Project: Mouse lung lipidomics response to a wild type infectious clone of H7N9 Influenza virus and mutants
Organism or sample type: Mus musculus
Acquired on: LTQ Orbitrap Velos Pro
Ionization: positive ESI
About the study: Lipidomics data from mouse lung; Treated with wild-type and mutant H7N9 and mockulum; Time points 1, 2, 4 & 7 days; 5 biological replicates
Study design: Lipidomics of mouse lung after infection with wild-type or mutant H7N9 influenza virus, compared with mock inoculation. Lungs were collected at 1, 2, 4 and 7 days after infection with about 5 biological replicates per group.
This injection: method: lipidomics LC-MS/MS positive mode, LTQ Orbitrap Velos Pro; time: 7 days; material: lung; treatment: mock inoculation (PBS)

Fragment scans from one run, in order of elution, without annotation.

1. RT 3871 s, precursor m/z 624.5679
strong (>30%): 561.5655 568.4105 579.5594 606.6469 607.6818
medium (5-30%): 269.3186 337.2899 338.3387 566.6290 567.6749

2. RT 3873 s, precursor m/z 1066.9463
strong (>30%): 1007.1797 1009.1108 1049.1968 1050.1161
medium (5-30%): 835.7985 978.0892 981.3336 1008.4264 1031.0087 1048.5183

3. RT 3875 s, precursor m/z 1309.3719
strong (>30%): 355.0574 1194.2073 1260.6531 1261.3630
medium (5-30%): 327.0516 504.1979 891.4303 1120.1315 1251.5942 1275.6584

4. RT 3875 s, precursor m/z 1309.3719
strong (>30%): 355.2249 429.2115 1221.2056 1259.7374 1260.4890 1274.4231
medium (5-30%): 282.1955 755.8027 771.5391 831.8207

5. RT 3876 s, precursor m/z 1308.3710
strong (>30%): 1259.3541
medium (5-30%): 340.9766 355.1573 429.0974 1248.2485 1257.5591 1273.1219 1290.1354 1291.0195 1292.2556

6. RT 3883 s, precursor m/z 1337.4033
strong (>30%): 281.0031 341.1360 355.1295 356.1130 429.3734 430.1680 431.2447 504.2993 1275.4855 1281.3060

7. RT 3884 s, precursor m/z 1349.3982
strong (>30%): 695.1674 829.4629 1067.1660 1101.0306 1132.0475 1192.1842 1230.3834 1267.9149 1287.3441 1313.5936

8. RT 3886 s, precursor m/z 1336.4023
strong (>30%): 355.0843 429.1594 503.1343 1273.1819
medium (5-30%): 325.0156 371.1881 415.1143 987.0317 1174.9835 1261.9310

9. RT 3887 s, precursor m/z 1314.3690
strong (>30%): 586.5835 893.9229 953.9080 1068.1936 1265.4753
medium (5-30%): 802.7394 1295.8046

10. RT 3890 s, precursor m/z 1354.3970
strong (>30%): 789.8865 871.2301 947.9656 1069.9009 1125.2451 1183.9952 1254.4172 1324.6541 1336.4205
medium (5-30%): 821.6403

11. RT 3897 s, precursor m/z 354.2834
strong (>30%): 103.0360 175.0221 337.2320
medium (5-30%): 266.9685 336.3792

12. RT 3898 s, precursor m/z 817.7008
strong (>30%): 183.9896
medium (5-30%): 184.9988 798.7764 799.7609
weak (<5%): 185.9719

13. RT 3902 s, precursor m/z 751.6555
strong (>30%): 611.5414 627.6361 649.6400 706.5697 733.6667
medium (5-30%): 364.2383 390.2647 608.6272 667.6654 695.6198

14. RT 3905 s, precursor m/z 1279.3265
strong (>30%): 281.0283 341.0593 355.1120 356.1583 357.0861 371.0970 445.2269 446.1993 627.4685 1261.9810

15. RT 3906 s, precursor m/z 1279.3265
strong (>30%): 281.1253 341.0533 342.0237 355.1025 371.1290 372.2612 429.1140 445.1381 519.2267 1261.3285

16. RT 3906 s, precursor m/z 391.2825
strong (>30%): 113.0745 148.9981 279.1500
medium (5-30%): 166.9853 260.9825 373.3659
weak (<5%): 233.1824 280.0398

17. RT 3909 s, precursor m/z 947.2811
strong (>30%): 883.9653 928.8253
medium (5-30%): 601.4612 665.6353 784.7659 785.7507 886.6257 887.8654 889.6047 929.8822

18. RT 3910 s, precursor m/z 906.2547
strong (>30%): 149.0442 221.0833 225.0418 239.0937 281.0499 285.0084 299.0604 341.0164 355.0683 359.0271

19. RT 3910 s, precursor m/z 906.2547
strong (>30%): 355.0660 429.0788
medium (5-30%): 266.9998 281.0490 341.0568 429.7447 503.1097
weak (<5%): 221.0764 325.0054 889.1266

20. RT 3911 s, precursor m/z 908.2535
strong (>30%): 149.0441 221.0831 225.0419 281.0497 285.0084 299.0604 341.0161 355.0684 357.0659 359.0270

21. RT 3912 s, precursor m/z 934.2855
strong (>30%): 429.2991 606.6770 632.6547 633.5533 635.5712 870.7858 871.7928 874.6924 889.0006 916.7826

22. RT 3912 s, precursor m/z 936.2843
strong (>30%): 305.9811 431.1221 723.4095 900.5789 917.7427 919.0510
medium (5-30%): 720.0234 864.2020 871.8538 876.8115

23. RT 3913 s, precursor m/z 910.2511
strong (>30%): 149.0441 221.0832 225.0418 285.0083 287.0047 299.0601 301.0576 343.0146 359.0272 361.0244

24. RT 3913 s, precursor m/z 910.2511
strong (>30%): 357.0571 429.0739 430.0991 431.0972 432.0715 433.0811
medium (5-30%): 340.9880 342.9769 355.0757 356.0637

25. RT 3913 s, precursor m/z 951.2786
strong (>30%): 446.1915 801.7848 840.9655 851.8887 866.5166 890.7740 892.8739 933.8999
medium (5-30%): 340.3133 924.2418

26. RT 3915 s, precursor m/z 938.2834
strong (>30%): 305.9682 878.7921 919.6923 920.8109
medium (5-30%): 306.9918 639.4681 640.5276 835.8535 877.7942 902.7770

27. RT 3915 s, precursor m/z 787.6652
strong (>30%): 184.0129
medium (5-30%): 392.3453 393.3206 769.8020
weak (<5%): 395.3878 396.4385 420.3673 421.4129 646.7448

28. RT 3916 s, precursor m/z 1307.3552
strong (>30%): 355.1173 371.1465 837.8782 981.2339 1013.7300 1080.8859 1246.3900 1247.5973 1275.6366 1289.3033

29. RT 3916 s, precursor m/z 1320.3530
strong (>30%): 903.8082 910.9453 975.0195 1065.9799 1094.2146 1225.8999 1259.8765 1260.4889 1264.4437 1302.3370

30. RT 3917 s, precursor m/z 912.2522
strong (>30%): 149.0443 221.0835 223.0800 301.0577 343.0144 357.0661 358.0667 359.0607 361.0247 362.0252

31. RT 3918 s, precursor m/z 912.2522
strong (>30%): 342.9945 357.0695 358.0721 359.0538 430.1345 431.1092 432.1005 433.0865 434.0783
medium (5-30%): 356.0848

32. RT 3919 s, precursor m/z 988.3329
strong (>30%): 628.6754 758.9017 837.9327 905.0651 926.2306 943.9539 946.1069 954.0354 970.9377 971.9578

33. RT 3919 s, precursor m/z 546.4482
strong (>30%): 447.3169 529.4126
medium (5-30%): 527.6073 528.5214
weak (<5%): 448.2880 483.3947 486.4673 501.3321 511.2878 537.3739

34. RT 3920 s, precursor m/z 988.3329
strong (>30%): 640.6038 784.9622 837.9198 903.9495 925.0817 927.9801 928.6580 929.3845 970.0204 970.8824

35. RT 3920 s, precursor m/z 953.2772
strong (>30%): 893.8219 895.9773 921.8862 934.9994 936.0049
medium (5-30%): 639.6168 655.4945 836.0560 837.9768 916.7594

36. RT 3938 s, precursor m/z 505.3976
strong (>30%): 281.0539 283.0656 487.4301
medium (5-30%): 221.2345 282.1707 416.3074 417.1825 445.4426 460.3165 488.3260

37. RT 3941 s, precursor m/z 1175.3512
strong (>30%): 237.0779
medium (5-30%): 223.0623 238.0784 239.0742 311.0967
weak (<5%): 163.0598 225.0433 312.0964

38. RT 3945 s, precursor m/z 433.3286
strong (>30%): 127.0546 141.0457 275.0427 289.0508 293.1574 320.9154
medium (5-30%): 85.0859 148.9505 307.1706 322.8799

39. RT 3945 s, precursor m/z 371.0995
strong (>30%): 195.0350
medium (5-30%): 116.9675 268.9487 285.0083 310.9955 329.0059 355.0682
weak (<5%): 159.0141 266.9977 353.0422

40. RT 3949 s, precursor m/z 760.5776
strong (>30%): 183.9873
medium (5-30%): 392.3084 619.6340 742.7422
weak (<5%): 184.8053 281.0677 364.2470 369.3269 505.1314 741.8643

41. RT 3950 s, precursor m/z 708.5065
strong (>30%): 495.2636 551.3257 607.3883
medium (5-30%): 184.0723 663.4502
weak (<5%): 185.0758 439.2007

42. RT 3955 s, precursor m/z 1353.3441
strong (>30%): 560.4559 988.1692 1049.8011 1123.1764 1240.0132 1242.1703 1294.4709 1318.3615 1327.1808 1336.2019

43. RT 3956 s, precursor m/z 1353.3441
strong (>30%): 341.2052 355.1166 356.1431 429.1481 430.1182 445.2108 446.2971 1293.3944 1335.3475 1336.3435

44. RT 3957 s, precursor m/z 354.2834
strong (>30%): 103.0702 175.0937 337.2888
weak (<5%): 267.0091

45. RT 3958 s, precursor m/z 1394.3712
strong (>30%): 1040.9459 1142.5856 1154.9205 1167.2493 1279.2627 1306.4941 1335.2009 1338.4430 1351.0841 1377.5599

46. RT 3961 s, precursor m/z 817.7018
strong (>30%): 184.0136
medium (5-30%): 184.9882 798.7744 799.7885
weak (<5%): 185.9933

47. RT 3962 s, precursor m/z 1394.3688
strong (>30%): 547.6464 610.5186 871.6663 959.0060 1013.7297 1107.0956 1108.3254 1124.2419 1324.2084 1350.2073

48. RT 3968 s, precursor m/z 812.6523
strong (>30%): 627.6144
medium (5-30%): 184.0127 725.6777 752.6642 753.6503 795.0714 795.7729
weak (<5%): 207.9724 605.6956 671.8285

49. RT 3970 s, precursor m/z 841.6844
strong (>30%): 184.0502 197.0377 656.6549 781.7506 796.7435
medium (5-30%): 756.7103 780.6823 782.7357 823.8170 824.8403

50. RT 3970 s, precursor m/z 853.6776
strong (>30%): 184.0724
medium (5-30%): 120.9659 162.9547 164.0075 185.0764 670.6143 690.6432 712.6252
weak (<5%): 586.1113 794.5798

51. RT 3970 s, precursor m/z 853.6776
strong (>30%): 712.6653 794.7273 810.6873
medium (5-30%): 183.9857 670.6804 711.7803 793.6312 795.7144 809.7286 835.8501

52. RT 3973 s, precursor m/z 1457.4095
strong (>30%): 605.6786 852.6140 1155.8384 1294.2969 1317.0865 1385.1493 1397.4094 1411.4867 1428.4019
medium (5-30%): 897.7610

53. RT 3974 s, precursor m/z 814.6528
strong (>30%): 184.0360
medium (5-30%): 184.9903 575.5682 629.6332 754.5897 795.7950 796.8154 797.8341
weak (<5%): 573.6118 756.6047

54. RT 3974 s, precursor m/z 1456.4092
strong (>30%): 692.7620 852.4747 857.7216 1438.4164 1442.6462
medium (5-30%): 674.7463 1094.7258 1273.1956 1394.7833 1420.7550

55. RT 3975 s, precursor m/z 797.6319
strong (>30%): 197.0455 198.0182 656.6871 738.7137 765.7091 779.7548
medium (5-30%): 184.0190 600.6927 737.7158 764.6664

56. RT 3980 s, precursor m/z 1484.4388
strong (>30%): 851.2032 859.5590 1164.5524 1179.5475 1204.8268 1424.0911 1431.8600 1466.1973
medium (5-30%): 1337.9281 1452.3143

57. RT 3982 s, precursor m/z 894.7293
strong (>30%): 184.0125 577.6028 592.5416 593.5742 613.5470 639.6710 709.6593 809.7935 836.7917 876.8618

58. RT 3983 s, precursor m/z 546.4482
strong (>30%): 447.3423 528.5513 529.5188
medium (5-30%): 483.4342 501.1217 527.7246
weak (<5%): 448.2687 486.4099 510.5424 511.3829

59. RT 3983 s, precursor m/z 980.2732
strong (>30%): 149.0442 221.0832 225.0419 239.0937 281.0500 299.0604 341.0164 355.0681 359.0270 415.0352

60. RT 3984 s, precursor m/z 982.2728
strong (>30%): 149.0441 221.0832 225.0419 239.0935 281.0503 299.0604 341.0162 355.0683 359.0265 361.0245
